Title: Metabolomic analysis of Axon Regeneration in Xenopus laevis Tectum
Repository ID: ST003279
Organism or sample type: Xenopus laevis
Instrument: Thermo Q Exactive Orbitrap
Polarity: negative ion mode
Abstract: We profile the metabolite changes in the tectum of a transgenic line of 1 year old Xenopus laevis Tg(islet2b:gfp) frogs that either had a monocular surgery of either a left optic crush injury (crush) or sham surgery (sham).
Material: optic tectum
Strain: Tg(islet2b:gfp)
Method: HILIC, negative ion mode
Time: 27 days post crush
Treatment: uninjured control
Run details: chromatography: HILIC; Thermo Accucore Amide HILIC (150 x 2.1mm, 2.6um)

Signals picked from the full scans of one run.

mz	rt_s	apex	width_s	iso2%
287.0782	63	7.2e3	10	-
179.8397	63	6.6e3	14	-
238.8581	63	6.3e3	7	-
248.8871	63	5.9e3	14	-
171.8703	63	5.8e3	4	-
226.9783	63	5.6e3	13	-
208.8368	63	5.5e3	16	-
146.9651	63	5.3e3	18	-
417.6443	63	5.2e3	13	-
159.8593	63	5.0e3	4	-
159.8779	63	4.9e3	14	-
181.8993	63	4.6e3	6	-
143.8642	63	4.2e3	3	-
275.8243	63	4.2e3	6	-
165.8432	63	4.1e3	15	-
199.7978	63	4.1e3	22	-
454.6769	63	3.9e3	12	-
299.8664	63	3.8e3	8	-
400.9096	63	3.5e3	24	-
93.0067	66	1.8e4	4	-
167.8359	71	1.9e4	10	-
82.9529	72	2.1e4	9	-
186.0014	72	1.5e4	6	-
112.9826	72	1.2e4	13	-
199.8113	72	5.1e3	10	-
456.6738	72	3.8e3	5	-
181.8601	73	6.1e3	25	-
195.8057	75	1.6e4	9	-
164.0040	76	5.1e4	15	-
138.8592	76	4.9e4	8	-
107.9927	76	4.6e4	6	-
170.8701	76	3.6e4	7	-
186.0014	76	3.2e4	9	-
185.8651	76	3.0e4	4	-
105.9593	76	2.5e4	22	-
227.7936	76	2.4e4	9	16
138.0046	76	2.3e4	24	-
307.9609	76	2.2e4	10	-
218.8169	76	2.1e4	13	-
256.0496	76	2.1e4	12	-
157.8703	76	2.1e4	13	-
177.8648	76	2.0e4	35	-
128.9585	76	2.0e4	3	-
142.8957	76	1.9e4	15	-
220.8140	76	1.9e4	13	-
172.8672	76	1.8e4	8	-
166.8324	76	1.7e4	5	-
197.8893	76	1.5e4	10	-
178.8148	76	1.4e4	8	-
159.8686	76	1.4e4	8	-
146.9377	76	1.3e4	7	-
102.9556	76	1.1e4	4	-
129.9747	76	9.9e3	7	-
182.8961	76	9.6e3	7	-
258.0467	76	9.3e3	4	-
110.9746	76	8.4e3	8	-
309.9585	76	8.4e3	9	-
222.8111	76	8.3e3	5	-
312.7314	76	6.6e3	9	-
287.0781	76	6.4e3	5	-
240.8553	76	6.3e3	7	-
310.7335	76	6.0e3	7	-
172.0911	76	5.4e3	14	-
248.8871	76	5.3e3	5	-
232.7640	76	5.2e3	6	-
288.0879	76	4.9e3	7	-
118.0135	76	4.7e3	16	-
234.7614	76	4.2e3	8	-
159.8859	76	4.0e3	7	-
206.8398	76	4.0e3	12	-
321.1029	76	3.6e3	12	-
318.0873	76	3.5e3	13	-
190.9280	77	5.5e4	7	10
191.8546	77	4.0e4	8	-
157.8715	77	3.7e4	14	-
180.9724	77	3.4e4	12	-
180.8990	77	3.4e4	7	-
248.9606	77	1.7e4	10	-
141.8671	77	1.3e4	9	-
161.8749	77	1.2e4	4	-
173.0844	77	1.0e4	8	-
189.9310	77	1.0e4	8	-
212.8843	77	9.9e3	8	-
316.9481	77	9.1e3	8	-
186.8971	77	8.6e3	7	-
119.9459	77	7.9e3	13	-
143.8642	77	7.7e3	12	-
126.8800	77	7.0e3	7	-
196.9465	77	6.1e3	10	-
238.8581	77	5.9e3	8	-
199.8864	77	4.9e3	7	-
383.1575	77	4.8e3	15	-
384.9359	77	4.8e3	8	-
230.7662	77	4.7e3	13	-
180.8117	77	4.3e3	14	-
265.8774	77	3.6e3	10	-
174.8643	77	3.4e3	18	-
121.9430	77	3.3e3	10	-
102.9556	79	4.5e3	5	-
178.9766	80	6.1e4	9	-
138.8592	80	4.8e4	8	-
185.8652	80	2.9e4	7	-
241.8990	80	2.1e4	12	-
352.0729	80	2.0e4	4	-
129.9748	80	1.9e4	8	-
159.8779	80	1.8e4	8	-
144.9909	80	1.8e4	12	-
243.8994	80	1.2e4	10	-
207.9182	80	9.9e3	15	-
190.8580	80	8.2e3	8	-
199.7992	80	7.5e3	7	-
224.9087	80	5.1e3	5	-
195.8175	80	4.4e3	5	-
128.8770	80	3.6e3	9	-
789.4787	81	3.8e3	16	-
87.7232	81	3.5e3	6	-
91.0038	83	7.5e3	5	-
169.8344	84	5.5e3	8	-
178.9766	85	4.8e4	4	-
173.0843	85	1.4e4	7	-
199.7989	85	9.2e3	19	-
148.9516	87	1.2e4	4	-
185.8650	90	2.0e4	4	-
452.6798	90	3.7e3	23	-
214.1346	91	2.8e4	19	-
105.9592	91	2.3e4	14	-
88.0028	91	3.3e3	15	-
421.2270	92	7.4e4	5	-
180.9724	92	7.0e4	4	-
137.0082	92	5.7e4	3	-
128.9585	92	4.4e4	4	-
248.9605	92	4.4e4	4	-
129.9748	92	3.7e4	4	-
220.8140	92	3.1e4	6	-
146.9650	92	2.9e4	4	-
82.9529	92	2.5e4	6	-
316.9481	92	2.4e4	4	-
314.1125	92	1.7e4	5	-
102.9556	92	1.6e4	5	-
176.8167	92	1.3e4	5	-
196.9465	92	1.1e4	4	-
332.9222	92	1.1e4	5	-
384.9358	92	1.0e4	4	-
192.9284	92	9.6e3	5	-
325.1847	92	9.4e3	5	-
84.9499	92	9.0e3	6	-
118.0135	92	8.8e3	8	-
215.8682	92	8.4e3	6	-
121.9429	92	6.9e3	5	-
339.2001	92	6.7e3	5	-
311.1690	92	6.2e3	6	-
452.9233	92	5.9e3	8	-
245.8947	92	5.9e3	6	-
217.8652	92	5.8e3	6	-
104.9527	92	5.5e3	7	-
400.9097	92	4.9e3	5	-
238.8581	92	4.6e3	8	-
145.9488	92	4.3e3	4	-
423.2229	92	4.3e3	5	-
173.8283	92	4.1e3	12	-
125.8719	92	3.9e3	6	-
98.9479	92	3.8e3	5	-
789.4910	92	3.6e3	26	-
172.0814	92	3.6e3	6	-
164.0040	93	7.2e4	10	-
259.8164	93	6.9e4	4	-
222.8296	93	6.8e4	6	-
224.8267	93	6.7e4	6	-
216.8767	93	6.6e4	5	-
186.1031	93	6.5e4	5	-
180.8990	93	6.4e4	5	-
443.6785	93	5.8e4	5	-
186.0014	93	5.7e4	5	-
158.8459	93	5.7e4	4	-
305.9634	93	5.5e4	5	73
170.8701	93	5.4e4	5	-
68.9944	93	4.9e4	15	-
219.0966	93	4.7e4	5	-
256.0496	93	4.6e4	5	31
437.6876	93	4.3e4	3	-
114.0163	93	4.2e4	5	-
218.8169	93	4.0e4	5	-
191.0000	93	4.0e4	21	-
135.9700	93	3.6e4	5	-
142.8957	93	3.6e4	9	-
172.8672	93	3.4e4	5	-
173.0843	93	3.3e4	7	-
161.8416	93	3.1e4	4	-
166.8324	93	2.9e4	5	-
138.0046	93	2.8e4	8	-
159.8686	93	2.8e4	5	-
277.1308	93	2.5e4	5	-
243.8993	93	2.5e4	4	-
146.9377	93	2.5e4	4	-
119.9459	93	2.4e4	5	-
159.8778	93	2.4e4	3	-
141.8671	93	2.4e4	4	-
226.8237	93	2.4e4	6	-
231.9315	93	2.4e4	5	-
178.8149	93	2.3e4	3	-
241.8989	93	2.2e4	4	-
249.0994	93	2.2e4	5	-
199.7996	93	2.2e4	7	-
241.7578	93	2.1e4	6	-
445.6757	93	2.0e4	5	-
309.9586	93	2.0e4	4	-
189.9310	93	1.9e4	5	-
263.1152	93	1.9e4	5	-
243.7553	93	1.9e4	5	-
177.8442	93	1.9e4	5	-
182.8961	93	1.8e4	5	-
172.0833	93	1.8e4	6	-
179.8415	93	1.7e4	4	-
143.8642	93	1.7e4	4	-
207.9182	93	1.6e4	5	-
383.1574	93	1.6e4	5	-
161.8749	93	1.6e4	4	-
239.7602	93	1.6e4	6	-
413.6502	93	1.6e4	5	-
163.8461	93	1.5e4	4	-
203.8440	93	1.5e4	6	-
224.8033	93	1.5e4	5	-
253.8269	93	1.5e4	6	-
411.6531	93	1.4e4	5	-
161.8491	93	1.4e4	6	-
236.0807	93	1.4e4	6	-
408.1794	93	1.4e4	4	-
181.8367	93	1.3e4	5	-
256.8219	93	1.3e4	5	-
212.8843	93	1.3e4	6	-
264.9347	93	1.3e4	5	-
174.0940	93	1.3e4	5	-
179.8395	93	1.2e4	5	-
190.0036	93	1.2e4	7	-
287.0780	93	1.2e4	5	-
179.9021	93	1.2e4	5	-
157.8622	93	1.1e4	6	-
222.8111	93	1.1e4	5	-
258.8190	93	1.1e4	7	-
265.8511	93	1.1e4	6	-
273.8273	93	1.1e4	4	-
382.1637	93	1.1e4	6	-
115.0026	93	1.1e4	6	-
170.9435	93	1.1e4	7	-
126.8799	93	1.0e4	6	-
387.0784	93	1.0e4	5	-
172.0907	93	1.0e4	6	-
211.8305	93	9.9e3	8	-
172.0838	93	9.7e3	4	-
504.7112	93	9.7e3	6	-
260.1406	93	9.6e3	5	-
169.8732	93	9.5e3	6	-
116.9274	93	9.5e3	7	-
506.7079	93	9.5e3	7	-
246.1248	93	9.3e3	5	-
110.9746	93	9.3e3	7	-
232.1090	93	8.7e3	5	-
225.8971	93	8.5e3	6	-
117.0182	93	8.1e3	7	-
258.9160	93	8.1e3	6	-
209.0613	93	7.9e3	6	-
415.6472	93	7.9e3	8	-
127.8963	93	7.7e3	4	-
159.8593	93	7.7e3	5	-
186.8636	93	7.7e3	5	-
275.8243	93	7.3e3	7	-
454.6768	93	7.2e3	6	-
215.8799	93	7.0e3	3	-
329.1315	93	6.8e3	4	-
288.0880	93	6.7e3	5	-
409.6562	93	6.5e3	6	-
171.8703	93	6.4e3	5	-
286.0894	93	6.3e3	5	-
265.1481	93	6.2e3	5	-
181.8993	93	6.1e3	6	-
332.1231	93	6.0e3	6	-
249.9422	93	5.9e3	5	-
245.9473	93	5.8e3	8	-
199.8864	93	5.6e3	7	-
232.7637	93	5.6e3	4	-
418.6059	93	5.6e3	4	-
264.1356	93	5.6e3	8	-
128.8770	93	5.6e3	5	-
467.7159	93	5.5e3	6	-
159.8860	93	5.4e3	4	-
281.1258	93	5.4e3	5	-
459.1767	93	5.2e3	6	-
267.9531	93	5.2e3	13	-
87.7204	93	5.1e3	5	-
87.7189	93	5.0e3	5	-
194.9238	93	5.0e3	15	-
368.0841	93	4.7e3	6	-
416.6085	93	4.6e3	5	-
240.8552	93	4.4e3	7	-
167.0047	93	4.2e3	6	-
789.4738	93	4.1e3	6	-
174.8642	93	4.1e3	12	-
456.6741	93	4.0e3	7	-
124.9539	93	4.0e3	6	-
417.6444	93	3.6e3	9	-
87.7216	93	3.5e3	8	-
789.5062	94	4.4e3	12	-
194.9881	98	1.5e4	15	-
180.9725	99	4.5e4	4	-
82.9529	99	2.5e4	14	-
129.9748	99	2.1e4	5	-
195.8055	99	1.5e4	8	-
196.9465	99	1.2e4	6	-
316.9481	99	9.7e3	4	-
92.9268	99	6.7e3	7	-
104.9527	99	5.8e3	4	-
118.9297	99	5.5e3	6	-
339.2001	99	5.3e3	4	-
138.8592	100	5.9e4	14	-
190.9280	100	5.0e4	4	-
191.8546	100	3.0e4	5	-
180.8991	100	2.9e4	5	-
158.8459	100	2.9e4	7	-
144.9909	100	2.1e4	22	-
248.9605	100	2.1e4	4	-
437.6877	100	1.7e4	12	-
195.8057	100	1.6e4	18	-
159.8779	100	1.2e4	4	-
222.8111	100	9.0e3	4	-
131.0352	100	3.3e3	6	-
113.9879	101	3.7e4	8	-
177.8648	101	2.3e4	15	-
167.8359	101	2.2e4	31	-
181.8603	104	8.7e3	19	-
158.8700	105	7.5e3	18	-
196.8109	106	5.8e4	12	-
190.9279	106	3.6e4	8	-
197.8027	106	2.2e4	9	-
197.8036	106	1.8e4	5	-
160.8383	106	6.2e3	15	-
159.8444	106	5.3e3	15	-
508.7050	106	4.2e3	6	-
286.0725	106	3.6e3	5	-
107.9927	107	5.2e4	7	-
186.1031	107	4.2e4	10	-
224.8033	107	1.1e4	20	-
156.0558	107	6.8e3	8	-
124.9540	107	4.2e3	13	-
177.8648	112	2.4e4	9	-
186.1031	114	4.2e4	6	-
144.9909	114	3.0e4	12	-
112.9823	114	1.8e4	6	-
200.8713	114	7.0e3	44	-
245.8528	114	3.9e3	28	-
112.9882	114	3.7e3	7	-
142.8957	116	3.6e4	6	-
172.0833	116	2.2e4	17	-
102.9556	116	1.2e4	5	-
118.0135	116	1.1e4	5	-
98.9056	116	9.4e3	4	-
135.0037	116	7.8e3	6	-
228.7986	116	3.5e3	3	-
255.8222	117	6.7e4	4	-
68.9944	117	4.8e4	23	-
159.8686	117	3.0e4	16	-
135.9700	117	2.3e4	13	-
172.0841	117	1.7e4	13	-
248.9605	117	1.7e4	4	-
129.9748	117	1.3e4	4	-
146.9377	117	1.0e4	15	-
182.8960	117	1.0e4	5	-
119.9459	117	8.0e3	5	-
288.0881	117	7.8e3	4	-
180.8779	117	5.9e3	8	-
595.3259	117	4.6e3	7	-
167.8359	119	3.1e4	49	-
158.8700	119	1.1e4	15	-
353.0763	119	4.3e3	29	-
144.9909	121	3.2e4	5	-
224.9825	121	1.3e4	15	-
148.9517	121	1.2e4	16	-
190.9279	122	6.9e4	4	-
157.8703	122	6.2e4	16	-
180.9725	122	6.1e4	4	-
196.8109	122	6.0e4	15	-
307.9608	122	6.0e4	4	-
128.9586	122	5.0e4	4	-
82.9529	122	4.8e4	5	-
107.9927	122	4.2e4	4	-
248.9605	122	3.9e4	4	-
170.8701	122	3.9e4	4	-
142.8957	122	3.9e4	9	-
191.0000	122	3.7e4	25	-
180.8990	122	3.7e4	4	-
186.0014	122	3.6e4	4	-
135.9700	122	3.1e4	5	-
105.9593	122	3.1e4	29	-
241.7578	122	2.7e4	17	-
129.9748	122	2.7e4	4	-
172.0833	122	2.7e4	10	-
259.8165	122	2.6e4	4	-
84.9499	122	2.2e4	3	-
102.9557	122	2.1e4	5	-
437.6876	122	2.1e4	4	-
197.8026	122	2.1e4	8	-
